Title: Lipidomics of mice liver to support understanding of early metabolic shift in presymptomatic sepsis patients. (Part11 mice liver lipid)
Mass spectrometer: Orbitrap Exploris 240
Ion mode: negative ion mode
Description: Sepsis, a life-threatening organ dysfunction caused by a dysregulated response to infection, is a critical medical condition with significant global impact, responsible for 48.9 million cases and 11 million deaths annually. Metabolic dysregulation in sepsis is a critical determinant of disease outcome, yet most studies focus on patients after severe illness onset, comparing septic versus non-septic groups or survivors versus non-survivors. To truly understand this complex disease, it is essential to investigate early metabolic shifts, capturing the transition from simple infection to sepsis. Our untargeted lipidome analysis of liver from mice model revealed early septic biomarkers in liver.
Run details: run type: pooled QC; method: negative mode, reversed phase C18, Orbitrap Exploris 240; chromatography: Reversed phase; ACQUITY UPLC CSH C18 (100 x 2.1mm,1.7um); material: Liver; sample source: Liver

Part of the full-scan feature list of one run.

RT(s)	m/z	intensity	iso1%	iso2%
403	225.025	1.9e5	-	-
403	1041.485	1.5e5	-	-
403	1038.484	1.5e5	72	-
404	999.491	5.0e5	68	-
404	864.163	3.4e5	-	-
404	865.161	3.1e5	58	-
404	387.097	3.1e5	31	-
404	996.491	3.0e5	-	-
404	747.117	2.2e5	-	-
404	979.131	2.0e5	-	-
404	315.075	1.9e5	-	-
405	909.553	5.1e5	46	-
405	998.492	4.4e5	-	-
405	655.067	4.4e5	57	52
405	494.245	2.8e5	-	-
405	241.056	2.4e5	-	-
405	224.028	2.4e5	-	-
405	201.071	2.3e5	-	-
405	868.465	1.6e5	-	-
405	934.521	3.9e5	71	-
405	1002.506	1.7e5	-	-
406	840.531	1.1e6	53	45
406	803.195	6.7e5	71	56
406	745.117	3.4e5	77	-
406	1065.486	1.8e5	-	-
407	491.359	2.7e5	39	-
407	984.538	2.4e5	-	-
407	445.084	2.4e5	-	-
407	965.543	2.2e5	60	-
407	790.541	1.6e5	79	-
407	493.242	1.0e6	-	-
407	978.130	3.3e5	-	-
407	607.328	2.7e5	42	-
407	921.557	1.8e5	-	-
407	806.495	1.7e5	-	-
407	1001.494	1.6e5	-	-
408	902.522	6.0e5	55	-
408	235.926	3.9e5	-	-
408	239.949	2.3e5	-	-
409	371.066	5.9e5	30	20
409	297.047	5.9e5	25	-
409	849.111	5.3e5	-	-
409	964.540	3.4e5	-	-
409	891.176	2.5e5	-	-
409	997.496	2.5e5	-	-
409	892.176	2.4e5	-	-
409	639.037	1.9e5	56	-
409	1067.480	1.8e5	-	-
409	801.126	8.4e5	80	-
409	1048.505	7.5e5	49	-
409	875.145	4.9e5	80	-
409	850.113	4.8e5	78	-
409	867.549	3.9e5	58	-
409	843.534	1.9e5	34	-
409	1064.481	1.9e5	-	-
409	1117.496	1.6e5	57	-
410	750.529	2.6e5	33	-
410	970.495	2.1e5	76	-
410	993.079	1.7e5	84	69
411	346.018	4.1e5	18	-
411	909.520	1.4e5	-	-
411	921.151	1.4e5	64	-
411	929.131	6.3e5	88	108
411	814.560	4.8e5	-	-
411	1146.093	2.0e5	-	-
411	1057.044	1.9e5	58	37
411	1145.094	1.7e5	-	-
411	1178.463	1.5e5	66	-
412	947.178	8.9e5	75	70
412	956.151	5.3e5	89	77
412	1038.081	3.0e5	98	90
412	985.050	2.1e5	64	44
412	271.007	1.9e5	-	-
412	909.250	1.8e5	80	64
413	299.002	6.8e5	-	-
413	983.052	1.9e5	83	-
413	799.137	3.5e5	63	-
413	1028.052	2.7e5	77	106
413	1147.092	1.7e5	80	-
413	1055.045	1.7e5	101	-
415	204.974	2.2e5	-	-
415	341.049	4.1e5	-	-
415	228.960	2.1e5	-	-
417	215.868	1.4e5	-	-
417	782.637	5.0e5	47	13
417	1081.166	3.0e5	89	-
417	252.997	2.4e5	-	-
418	944.563	1.0e6	55	-
418	968.174	7.0e5	87	50
418	1083.156	3.6e5	71	59
418	866.547	3.4e5	-	-
418	1030.170	1.6e5	86	-
418	1005.152	1.5e5	-	-
418	877.124	9.9e5	86	75
418	967.173	7.1e5	-	-
418	923.131	1.9e5	88	66
419	1006.533	5.8e5	53	22
419	1074.521	3.1e5	60	28
419	928.538	1.9e5	-	-
419	986.470	1.5e5	-	-
420	856.510	4.2e5	54	16
420	1012.550	2.7e5	61	-
420	918.481	2.5e5	63	20
420	750.506	1.5e5	52	-
421	966.103	2.1e5	68	81
422	219.845	3.3e5	-	-
422	221.842	2.1e5	-	-
422	254.957	1.6e5	-	-
422	712.492	2.3e5	39	-
422	871.184	1.6e5	-	-
422	829.150	1.5e5	-	-
424	873.158	2.5e5	79	-
426	372.901	1.6e5	-	-
427	898.087	1.4e6	64	51
427	896.089	1.2e6	70	-
427	242.943	3.3e5	-	-
427	886.059	2.9e5	62	-
427	288.936	2.2e5	-	-
428	859.198	1.1e6	69	73
428	888.061	4.0e5	54	61
428	901.246	3.8e5	79	50
428	906.502	1.9e5	47	-
428	440.889	1.9e5	-	-
428	906.118	1.3e6	72	83
428	304.914	7.3e5	5	-
428	844.531	3.7e5	42	14
428	854.142	2.8e5	-	-
428	931.201	2.1e5	74	48
428	948.071	2.1e5	53	51
428	790.539	2.0e5	62	-
428	955.181	1.8e5	50	43
429	933.129	4.0e5	78	70
430	937.176	5.6e5	91	68
430	816.233	2.8e5	72	30
430	956.103	2.4e5	77	93
430	853.135	1.9e5	-	-
430	869.109	1.7e5	74	109
430	916.147	1.1e6	75	58
430	1083.495	3.6e5	59	23
430	1021.523	3.2e5	50	-
430	815.232	3.1e5	-	-
430	931.148	2.8e5	94	-
430	930.200	2.5e5	-	-
430	855.138	2.5e5	63	45
430	988.473	1.6e5	-	-
430	943.507	1.5e5	-	-
431	1015.507	7.5e5	54	24
431	983.517	2.0e5	60	-
431	745.117	1.8e5	52	64
431	985.473	1.7e5	-	-
432	953.537	1.4e6	58	18
432	863.162	1.0e6	83	66
432	728.108	7.6e5	73	35
432	893.154	7.3e5	89	88
432	1001.519	3.5e5	58	-
432	804.107	2.5e5	61	36
432	655.068	1.7e5	-	-
432	343.994	1.6e5	-	-
433	727.108	1.0e6	-	-
433	801.126	5.6e5	66	46
434	231.932	2.7e5	-	-
434	224.028	2.1e5	-	-
434	299.026	2.1e5	-	-
434	315.075	1.6e5	-	-
434	373.045	1.5e5	-	-
434	585.328	1.5e5	56	-
434	492.362	1.5e5	-	-
435	877.214	8.1e5	-	-
435	371.066	6.3e5	32	-
435	830.568	3.1e5	-	-
435	445.084	2.6e5	41	-
435	298.047	2.3e5	-	-
435	240.059	2.1e5	-	-
435	297.047	9.5e5	-	-
435	1027.231	5.3e5	96	98
435	421.226	2.2e5	-	-
435	225.025	1.7e5	-	-
435	507.121	1.5e5	-	-
436	239.060	1.5e6	-	-
436	223.028	1.4e6	-	-
436	685.481	3.5e5	-	-
436	684.173	1.7e5	-	-
436	241.056	1.6e5	-	-
436	976.490	1.6e5	-	-
437	878.215	7.2e5	87	50
437	807.194	2.9e5	28	-
437	902.591	1.5e5	61	-
437	889.251	6.0e5	78	66
437	491.359	4.0e5	-	-
437	817.534	3.2e5	-	-
437	461.116	2.4e5	-	-
437	876.490	2.2e5	62	-
437	907.433	2.2e5	-	-
437	910.523	2.0e5	-	-
437	387.097	1.9e5	-	-
437	1031.229	1.8e5	-	-
438	826.477	2.3e5	-	-
438	908.438	2.3e5	-	-
438	846.469	2.2e5	-	-
438	951.144	2.1e5	79	-
